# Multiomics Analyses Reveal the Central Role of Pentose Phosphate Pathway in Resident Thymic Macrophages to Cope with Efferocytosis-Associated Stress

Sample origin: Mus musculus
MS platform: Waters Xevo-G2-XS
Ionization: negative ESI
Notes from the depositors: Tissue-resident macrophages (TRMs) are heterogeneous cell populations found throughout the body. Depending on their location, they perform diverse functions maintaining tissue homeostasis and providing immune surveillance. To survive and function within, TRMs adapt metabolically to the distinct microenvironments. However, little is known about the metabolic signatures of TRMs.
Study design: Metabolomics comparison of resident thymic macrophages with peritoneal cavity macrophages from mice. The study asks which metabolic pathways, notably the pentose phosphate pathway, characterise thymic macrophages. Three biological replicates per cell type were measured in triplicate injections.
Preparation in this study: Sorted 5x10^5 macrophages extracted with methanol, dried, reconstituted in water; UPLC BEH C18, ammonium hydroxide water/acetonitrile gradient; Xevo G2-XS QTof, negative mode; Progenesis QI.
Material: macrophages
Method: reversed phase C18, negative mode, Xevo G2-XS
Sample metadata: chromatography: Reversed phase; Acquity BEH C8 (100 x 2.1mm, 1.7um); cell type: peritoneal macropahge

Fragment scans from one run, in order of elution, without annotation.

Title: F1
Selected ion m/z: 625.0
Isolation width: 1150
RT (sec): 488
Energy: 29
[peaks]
50.1 = 12.1
77.0 = 14.5
99.9 = 27.1
115.9 = 12.2
116.9 = 71.5
136.9 = 29.5
155.0 = 27.9
159.9 = 100.0
160.9 = 17.9
176.9 = 22.5
177.9 = 51.6
178.9 = 32.8
196.9 = 73.0
214.9 = 50.1
218.9 = 28.6
274.9 = 51.9
694.5 = 16.8
$$$$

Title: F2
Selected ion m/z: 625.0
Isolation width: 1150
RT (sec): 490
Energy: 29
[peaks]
77.0 = 17.7
99.9 = 29.7
116.9 = 86.7
136.9 = 36.7
155.0 = 36.7
159.9 = 100.0
160.9 = 18.1
176.9 = 21.9
177.9 = 59.3
178.9 = 52.2
196.9 = 75.8
214.9 = 31.1
214.9 = 54.1
214.9 = 67.2
218.9 = 32.7
236.9 = 19.2
274.9 = 69.7
296.9 = 19.5
$$$$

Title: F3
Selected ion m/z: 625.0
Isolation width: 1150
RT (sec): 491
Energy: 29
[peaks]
77.0 = 14.1
99.9 = 29.4
115.9 = 18.0
116.9 = 64.1
136.9 = 28.7
155.0 = 27.6
159.9 = 100.0
160.9 = 18.7
176.9 = 22.1
177.9 = 49.0
178.9 = 34.2
196.9 = 70.4
214.9 = 46.9
214.9 = 51.7
218.9 = 28.8
236.9 = 12.5
274.9 = 44.4
274.9 = 44.7
$$$$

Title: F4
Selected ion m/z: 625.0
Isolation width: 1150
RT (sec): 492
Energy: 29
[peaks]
99.9 = 31.7
115.9 = 23.2
116.9 = 81.7
136.9 = 38.7
155.0 = 33.9
159.9 = 100.0
160.9 = 19.3
176.9 = 18.2
176.9 = 21.6
177.9 = 53.3
178.9 = 43.5
196.9 = 77.1
214.9 = 62.9
218.9 = 34.2
236.9 = 15.1
274.9 = 58.8
$$$$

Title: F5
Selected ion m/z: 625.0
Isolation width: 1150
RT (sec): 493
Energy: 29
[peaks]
77.0 = 14.7
99.9 = 29.0
115.9 = 18.3
116.9 = 73.8
136.9 = 35.1
154.9 = 21.8
155.0 = 35.1
159.9 = 100.0
160.9 = 20.0
176.9 = 18.9
177.9 = 50.2
178.9 = 47.6
196.9 = 66.3
214.9 = 50.0
218.9 = 28.1
236.9 = 16.0
274.9 = 57.4
$$$$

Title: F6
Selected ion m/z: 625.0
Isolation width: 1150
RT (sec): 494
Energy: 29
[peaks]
99.9 = 26.0
115.9 = 19.0
116.9 = 67.2
136.9 = 26.1
137.0 = 28.6
154.9 = 21.7
155.0 = 31.3
159.9 = 100.0
160.9 = 16.6
176.9 = 18.8
177.9 = 50.4
178.9 = 37.4
196.9 = 76.8
214.9 = 49.2
214.9 = 49.8
218.9 = 28.1
274.9 = 51.6
274.9 = 48.3
$$$$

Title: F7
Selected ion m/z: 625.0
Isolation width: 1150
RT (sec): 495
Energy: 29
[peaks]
77.0 = 11.8
99.9 = 29.3
115.9 = 13.0
116.9 = 68.9
136.9 = 30.3
155.0 = 28.6
159.9 = 100.0
160.9 = 21.8
176.9 = 24.1
177.9 = 47.2
178.9 = 34.4
196.9 = 67.4
214.9 = 52.0
218.9 = 25.0
274.9 = 58.7
296.9 = 13.3
$$$$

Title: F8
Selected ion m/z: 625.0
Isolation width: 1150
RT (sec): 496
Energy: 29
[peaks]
77.0 = 14.4
99.9 = 33.3
115.9 = 20.7
116.9 = 76.3
136.9 = 33.0
155.0 = 33.6
159.9 = 100.0
160.9 = 25.4
176.9 = 21.6
177.9 = 55.9
178.9 = 37.7
188.9 = 14.1
196.9 = 78.9
214.9 = 58.9
218.9 = 32.5
236.9 = 14.2
274.9 = 59.5
276.9 = 13.4
$$$$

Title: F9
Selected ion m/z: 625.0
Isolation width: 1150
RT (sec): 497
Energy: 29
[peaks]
77.0 = 15.6
99.9 = 22.0
115.9 = 16.8
116.9 = 65.9
136.9 = 32.3
155.0 = 21.1
155.0 = 26.6
159.9 = 100.0
160.9 = 20.7
176.9 = 16.8
177.9 = 46.9
178.9 = 37.0
196.9 = 65.0
214.9 = 47.7
218.9 = 27.6
236.9 = 12.9
274.9 = 60.4
841.4 = 12.1
$$$$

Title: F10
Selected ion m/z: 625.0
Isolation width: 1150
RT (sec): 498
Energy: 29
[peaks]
77.0 = 20.8
99.9 = 30.3
115.9 = 17.8
116.9 = 80.3
136.9 = 33.3
155.0 = 30.4
159.9 = 100.0
160.9 = 20.1
176.9 = 21.2
177.9 = 52.3
178.9 = 44.2
196.9 = 77.1
214.9 = 50.8
218.9 = 25.9
236.9 = 15.6
274.9 = 60.4
296.9 = 12.5
$$$$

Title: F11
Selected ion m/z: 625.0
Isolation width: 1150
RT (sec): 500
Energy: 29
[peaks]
77.0 = 18.0
99.9 = 27.4
115.9 = 19.0
116.9 = 81.0
136.9 = 29.7
154.9 = 25.7
155.0 = 27.1
159.9 = 100.0
160.9 = 20.8
176.9 = 25.0
177.9 = 51.7
178.9 = 45.0
196.9 = 72.2
214.9 = 64.0
218.9 = 34.3
236.9 = 13.5
274.9 = 61.8
296.9 = 14.6
$$$$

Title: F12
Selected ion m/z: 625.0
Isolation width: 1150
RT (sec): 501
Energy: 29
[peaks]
77.0 = 14.6
99.9 = 30.5
115.9 = 14.0
116.9 = 74.2
136.9 = 24.5
155.0 = 25.0
155.0 = 30.8
159.9 = 100.0
160.9 = 20.8
176.9 = 23.9
177.9 = 56.6
178.9 = 35.3
196.9 = 74.8
214.9 = 46.7
218.9 = 26.6
236.9 = 14.1
274.9 = 54.4
984.8 = 17.9
$$$$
